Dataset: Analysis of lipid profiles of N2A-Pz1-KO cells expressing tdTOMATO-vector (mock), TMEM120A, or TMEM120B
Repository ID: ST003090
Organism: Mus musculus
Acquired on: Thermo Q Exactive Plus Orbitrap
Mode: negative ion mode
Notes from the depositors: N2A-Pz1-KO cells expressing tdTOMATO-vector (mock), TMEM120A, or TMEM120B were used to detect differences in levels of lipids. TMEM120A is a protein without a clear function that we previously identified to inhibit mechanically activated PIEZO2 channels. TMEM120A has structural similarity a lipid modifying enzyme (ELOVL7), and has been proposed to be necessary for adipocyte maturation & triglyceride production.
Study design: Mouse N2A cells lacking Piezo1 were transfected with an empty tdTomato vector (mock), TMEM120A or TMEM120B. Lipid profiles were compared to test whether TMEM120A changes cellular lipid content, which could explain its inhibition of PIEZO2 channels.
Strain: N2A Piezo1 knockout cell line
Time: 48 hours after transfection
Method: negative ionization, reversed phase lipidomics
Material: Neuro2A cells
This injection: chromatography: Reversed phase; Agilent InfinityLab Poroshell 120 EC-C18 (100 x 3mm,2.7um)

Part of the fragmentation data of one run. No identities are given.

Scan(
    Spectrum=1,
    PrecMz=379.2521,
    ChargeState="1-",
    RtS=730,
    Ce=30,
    mz=[283.264],
    intensity=[1.00]
)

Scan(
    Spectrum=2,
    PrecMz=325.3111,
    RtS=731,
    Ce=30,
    mz=[325.311,97.028,183.013],
    intensity=[1.00,0.02,0.01]
)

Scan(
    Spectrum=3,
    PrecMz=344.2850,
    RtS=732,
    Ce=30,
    mz=[283.264,284.268],
    intensity=[1.00,0.10]
)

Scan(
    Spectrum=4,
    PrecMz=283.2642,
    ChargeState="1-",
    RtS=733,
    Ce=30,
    mz=[283.264,72.358],
    intensity=[1.00,0.01]
)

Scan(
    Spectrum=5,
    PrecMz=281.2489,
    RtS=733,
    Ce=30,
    mz=[281.249,72.139],
    intensity=[1.00,0.01]
)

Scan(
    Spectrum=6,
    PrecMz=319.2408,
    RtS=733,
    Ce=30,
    mz=[97.031,59.014,255.232,150.914,175.045],
    intensity=[1.00,0.72,0.68,0.57,0.53]
)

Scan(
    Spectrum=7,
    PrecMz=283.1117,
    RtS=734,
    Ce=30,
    mz=[283.264,283.199],
    intensity=[1.00,0.01]
)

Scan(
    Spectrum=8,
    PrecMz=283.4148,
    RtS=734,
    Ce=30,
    mz=[283.264,283.198,283.330],
    intensity=[1.00,0.01,0.01]
)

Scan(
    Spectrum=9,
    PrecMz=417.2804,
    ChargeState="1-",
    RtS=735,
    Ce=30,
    mz=[133.009,283.264,132.013,284.268],
    intensity=[1.00,0.89,0.14,0.13]
)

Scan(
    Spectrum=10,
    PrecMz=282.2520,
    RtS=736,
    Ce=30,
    mz=[282.252,97.031,131.966,170.993,87.928],
    intensity=[1.00,0.02,0.01,0.01,0.01]
)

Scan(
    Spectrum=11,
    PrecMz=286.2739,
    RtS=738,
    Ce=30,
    mz=[286.274,97.028,59.014,97.034],
    intensity=[1.00,0.01,0.01,0.01]
)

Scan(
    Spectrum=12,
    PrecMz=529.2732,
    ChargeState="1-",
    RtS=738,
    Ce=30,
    mz=[283.265,365.268,141.017,59.014,97.029,340.859,116.057,146.194,288.732],
    intensity=[1.00,0.80,0.41,0.34,0.25,0.05,0.05,0.05,0.04]
)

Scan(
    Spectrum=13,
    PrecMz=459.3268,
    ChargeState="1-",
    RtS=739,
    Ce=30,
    mz=[459.327,175.021,51.039,97.028,283.264,174.024,97.034,201.085,293.083,405.807,105.961,106.021,204.026],
    intensity=[1.00,0.12,0.06,0.03,0.02,0.02,0.02,0.01,0.01,0.01,0.01,0.01,0.01]
)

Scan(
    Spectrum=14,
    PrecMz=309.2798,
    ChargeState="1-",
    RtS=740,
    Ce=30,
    mz=[309.280,71.843],
    intensity=[1.00,0.01]
)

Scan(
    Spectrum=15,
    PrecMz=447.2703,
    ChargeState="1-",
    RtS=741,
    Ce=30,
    mz=[283.264,365.268,59.014,141.017],
    intensity=[1.00,0.60,0.33,0.25]
)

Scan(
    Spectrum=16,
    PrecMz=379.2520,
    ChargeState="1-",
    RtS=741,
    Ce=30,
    mz=[283.264],
    intensity=[1.00]
)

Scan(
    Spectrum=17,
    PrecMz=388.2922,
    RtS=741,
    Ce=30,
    mz=[104.021,283.265,284.267],
    intensity=[1.00,0.71,0.06]
)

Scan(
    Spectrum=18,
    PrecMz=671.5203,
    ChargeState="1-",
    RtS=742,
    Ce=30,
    mz=[283.265,365.268,589.518,59.014],
    intensity=[1.00,0.42,0.18,0.05]
)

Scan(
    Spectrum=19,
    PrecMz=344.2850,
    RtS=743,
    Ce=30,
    mz=[283.264,284.268],
    intensity=[1.00,0.08]
)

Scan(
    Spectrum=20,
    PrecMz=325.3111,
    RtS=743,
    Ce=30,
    mz=[325.311,97.028,183.013,202.083,202.065,59.014,107.924],
    intensity=[1.00,0.02,0.02,0.01,0.01,0.01,0.01]
)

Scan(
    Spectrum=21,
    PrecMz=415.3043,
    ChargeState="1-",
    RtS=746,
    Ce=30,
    mz=[309.280,105.017,283.265,104.021,310.284,59.014],
    intensity=[1.00,0.77,0.19,0.10,0.09,0.05]
)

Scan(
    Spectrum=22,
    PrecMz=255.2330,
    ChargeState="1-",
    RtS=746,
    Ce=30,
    mz=[255.233,97.030],
    intensity=[1.00,0.01]
)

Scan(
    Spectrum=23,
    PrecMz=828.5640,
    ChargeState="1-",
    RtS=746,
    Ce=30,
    mz=[288.293,241.218,828.567,241.012,152.996,78.959,377.211,223.002,96.970,539.264,97.031,253.218,281.251,349.986],
    intensity=[1.00,0.92,0.82,0.51,0.29,0.25,0.18,0.16,0.11,0.08,0.07,0.06,0.06,0.05]
)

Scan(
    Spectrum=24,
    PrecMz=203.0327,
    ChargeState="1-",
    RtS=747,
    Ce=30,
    mz=[121.030],
    intensity=[1.00]
)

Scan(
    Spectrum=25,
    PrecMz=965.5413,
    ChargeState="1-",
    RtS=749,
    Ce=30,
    mz=[883.536,281.249,241.012,303.234,78.959,152.996,223.001,579.295,417.242,597.309,96.970,315.047,259.244,297.038,97.031,259.023,290.956,823.591,134.986],
    intensity=[1.00,0.90,0.59,0.53,0.31,0.21,0.16,0.15,0.15,0.07,0.07,0.07,0.07,0.06,0.05,0.05,0.04,0.04,0.04]
)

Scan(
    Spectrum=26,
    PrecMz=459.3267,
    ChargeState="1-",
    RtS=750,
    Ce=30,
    mz=[459.327,51.039,51.036,97.033,403.264],
    intensity=[1.00,0.06,0.01,0.01,0.01]
)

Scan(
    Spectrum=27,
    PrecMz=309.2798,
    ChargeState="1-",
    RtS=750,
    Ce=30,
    mz=[309.280,71.842],
    intensity=[1.00,0.02]
)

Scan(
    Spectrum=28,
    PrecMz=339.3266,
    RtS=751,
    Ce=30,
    mz=[339.327,183.012,97.032,257.240,163.112,183.876,51.951],
    intensity=[1.00,0.02,0.01,0.01,0.01,0.01,0.01]
)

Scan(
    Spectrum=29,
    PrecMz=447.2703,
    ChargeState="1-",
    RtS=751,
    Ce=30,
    mz=[283.264,365.267,59.014,141.017,97.031,201.078,365.310],
    intensity=[1.00,0.60,0.36,0.25,0.15,0.05,0.05]
)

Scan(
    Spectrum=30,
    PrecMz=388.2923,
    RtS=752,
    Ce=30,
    mz=[104.021,283.264,72.062,72.067,97.030,141.017],
    intensity=[1.00,0.80,0.12,0.09,0.07,0.05]
)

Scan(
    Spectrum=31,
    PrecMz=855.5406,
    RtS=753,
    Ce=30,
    mz=[281.249,773.534,71.879,97.030],
    intensity=[1.00,0.25,0.12,0.04]
)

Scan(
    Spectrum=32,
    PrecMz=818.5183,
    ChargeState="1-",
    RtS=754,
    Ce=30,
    mz=[141.017,59.014,97.032],
    intensity=[1.00,0.93,0.05]
)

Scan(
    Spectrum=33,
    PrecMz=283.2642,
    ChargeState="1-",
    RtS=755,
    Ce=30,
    mz=[283.264,97.029],
    intensity=[1.00,0.01]
)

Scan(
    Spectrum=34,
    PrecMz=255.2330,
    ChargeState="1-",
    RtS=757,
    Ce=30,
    mz=[255.233,97.029],
    intensity=[1.00,0.01]
)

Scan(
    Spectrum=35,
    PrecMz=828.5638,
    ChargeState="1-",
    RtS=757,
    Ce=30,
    mz=[288.292,241.218,828.567,241.011,97.027,78.959,97.034,152.996,787.516,670.792,142.870,212.062,229.085],
    intensity=[1.00,0.77,0.65,0.44,0.31,0.26,0.26,0.24,0.13,0.11,0.10,0.10,0.10]
)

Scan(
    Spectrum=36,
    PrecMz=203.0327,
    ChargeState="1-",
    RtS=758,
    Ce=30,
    mz=[121.030],
    intensity=[1.00]
)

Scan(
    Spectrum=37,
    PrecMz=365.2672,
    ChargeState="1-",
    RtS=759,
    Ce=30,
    mz=[283.264,365.268,59.014],
    intensity=[1.00,0.22,0.11]
)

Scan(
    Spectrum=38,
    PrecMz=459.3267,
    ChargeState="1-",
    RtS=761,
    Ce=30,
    mz=[459.327,51.039,97.029,51.036,353.339],
    intensity=[1.00,0.06,0.03,0.01,0.01]
)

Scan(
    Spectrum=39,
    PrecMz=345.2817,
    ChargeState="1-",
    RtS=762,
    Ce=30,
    mz=[283.264,97.031,284.268],
    intensity=[1.00,0.06,0.04]
)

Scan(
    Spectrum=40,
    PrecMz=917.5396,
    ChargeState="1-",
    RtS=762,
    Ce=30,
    mz=[835.537,281.249,255.233,241.012,152.996,78.959,283.264,223.002,97.028,253.219,391.226,297.038,417.243,553.273,647.716,138.127,356.945],
    intensity=[1.00,0.95,0.60,0.36,0.22,0.14,0.14,0.09,0.09,0.08,0.08,0.08,0.07,0.07,0.05,0.05,0.05]
)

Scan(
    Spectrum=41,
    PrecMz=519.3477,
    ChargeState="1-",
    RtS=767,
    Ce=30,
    mz=[459.327,51.039,459.260],
    intensity=[1.00,0.05,0.04]
)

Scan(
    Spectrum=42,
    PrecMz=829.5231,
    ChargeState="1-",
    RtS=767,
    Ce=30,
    mz=[281.249,255.233,747.518,97.030,141.017,59.014,152.996,253.219,328.287],
    intensity=[1.00,0.52,0.43,0.22,0.20,0.16,0.14,0.06,0.04]
)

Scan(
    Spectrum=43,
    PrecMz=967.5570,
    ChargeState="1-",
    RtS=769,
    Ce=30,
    mz=[885.553,283.264,241.012,303.233,78.959,152.996,281.249,305.251,419.258,581.308,223.002,315.048,96.970,259.243,297.039],
    intensity=[1.00,0.56,0.50,0.36,0.24,0.21,0.18,0.12,0.12,0.11,0.10,0.07,0.05,0.04,0.04]
)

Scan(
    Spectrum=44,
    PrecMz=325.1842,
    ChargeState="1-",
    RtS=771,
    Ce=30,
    mz=[325.185,183.012,97.031,59.014,80.106],
    intensity=[1.00,0.03,0.01,0.01,0.01]
)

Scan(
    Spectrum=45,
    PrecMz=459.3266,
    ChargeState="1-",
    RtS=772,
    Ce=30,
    mz=[459.327,51.039,353.343,97.032,51.036,97.026,320.348,436.945],
    intensity=[1.00,0.05,0.01,0.01,0.01,0.01,0.01,0.01]
)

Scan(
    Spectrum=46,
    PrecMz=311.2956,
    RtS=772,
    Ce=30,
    mz=[311.296,183.011],
    intensity=[1.00,0.01]
)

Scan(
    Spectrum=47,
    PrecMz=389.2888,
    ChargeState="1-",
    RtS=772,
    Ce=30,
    mz=[105.017,283.264,97.033,97.026,345.279,206.891,59.014,104.021,206.868,284.268,112.996,363.333,80.908,68.078,81.082],
    intensity=[1.00,0.93,0.34,0.14,0.14,0.11,0.09,0.08,0.08,0.07,0.05,0.05,0.04,0.04,0.04]
)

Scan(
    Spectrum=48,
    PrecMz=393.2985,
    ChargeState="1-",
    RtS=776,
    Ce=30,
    mz=[311.296,393.298,59.014],
    intensity=[1.00,0.24,0.10]
)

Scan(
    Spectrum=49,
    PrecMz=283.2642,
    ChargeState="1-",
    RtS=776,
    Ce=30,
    mz=[283.264,97.033],
    intensity=[1.00,0.01]
)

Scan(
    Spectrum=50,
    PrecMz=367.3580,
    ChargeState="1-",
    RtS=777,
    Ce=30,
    mz=[367.358,71.487,97.030,285.271],
    intensity=[1.00,0.04,0.02,0.01]
)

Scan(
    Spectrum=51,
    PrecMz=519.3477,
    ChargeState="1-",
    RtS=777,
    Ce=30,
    mz=[459.327,51.039,59.014,97.033,97.027],
    intensity=[1.00,0.06,0.05,0.05,0.04]
)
